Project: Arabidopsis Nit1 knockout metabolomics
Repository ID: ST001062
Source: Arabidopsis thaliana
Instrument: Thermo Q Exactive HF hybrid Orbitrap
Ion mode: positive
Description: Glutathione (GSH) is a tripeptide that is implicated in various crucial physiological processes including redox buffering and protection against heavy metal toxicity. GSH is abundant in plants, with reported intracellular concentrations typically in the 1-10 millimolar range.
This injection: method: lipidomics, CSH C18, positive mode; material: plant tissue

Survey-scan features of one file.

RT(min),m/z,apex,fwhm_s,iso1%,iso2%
1.41,390.322,1.2e6,3,22,-
1.41,418.353,1.1e6,3,31,-
1.41,784.477,5.4e5,3,55,13
1.41,672.424,5.3e5,7,36,-
1.41,355.285,5.3e5,3,22,-
1.41,373.295,4.7e5,3,21,-
1.42,163.133,1.4e6,14,-,-
1.43,149.024,3.9e6,5,-,-
1.46,801.477,6.7e5,5,38,-
1.46,329.211,5.3e5,2,-,-
1.47,615.246,1.1e6,3,44,20
1.49,367.264,4.3e6,3,27,4
1.49,349.253,1.1e6,3,-,-
1.50,300.290,5.8e5,3,24,-
1.51,417.369,4.8e5,3,26,-
1.52,170.118,5.1e6,3,10,-
1.52,352.246,4.5e6,3,20,2
1.52,172.133,3.7e6,3,10,-
1.52,228.232,3.3e6,3,16,-
1.52,153.091,1.9e6,3,9,-
1.52,135.081,1.2e6,2,10,-
1.52,374.302,7.2e5,3,-,-
1.52,188.128,6.9e5,3,14,-
1.52,194.115,6.7e5,3,-,-
1.52,368.220,6.0e5,3,16,-
1.52,155.107,5.6e5,3,9,8
1.52,152.107,5.4e5,3,7,-
1.52,142.123,4.9e5,3,-,-
1.53,825.477,2.3e6,3,52,17
1.53,820.522,1.9e6,3,53,15
1.53,261.243,7.8e5,2,16,-
1.53,522.356,7.7e5,3,28,-
1.53,403.233,7.1e5,3,24,-
1.53,619.435,6.7e5,4,45,11
1.53,641.442,5.6e5,3,45,-
1.53,618.428,5.1e5,4,-,-
1.53,425.215,4.8e5,2,18,-
1.53,448.291,4.7e5,3,20,-
1.53,278.269,4.7e5,2,10,-
1.53,305.248,7.2e5,7,25,-
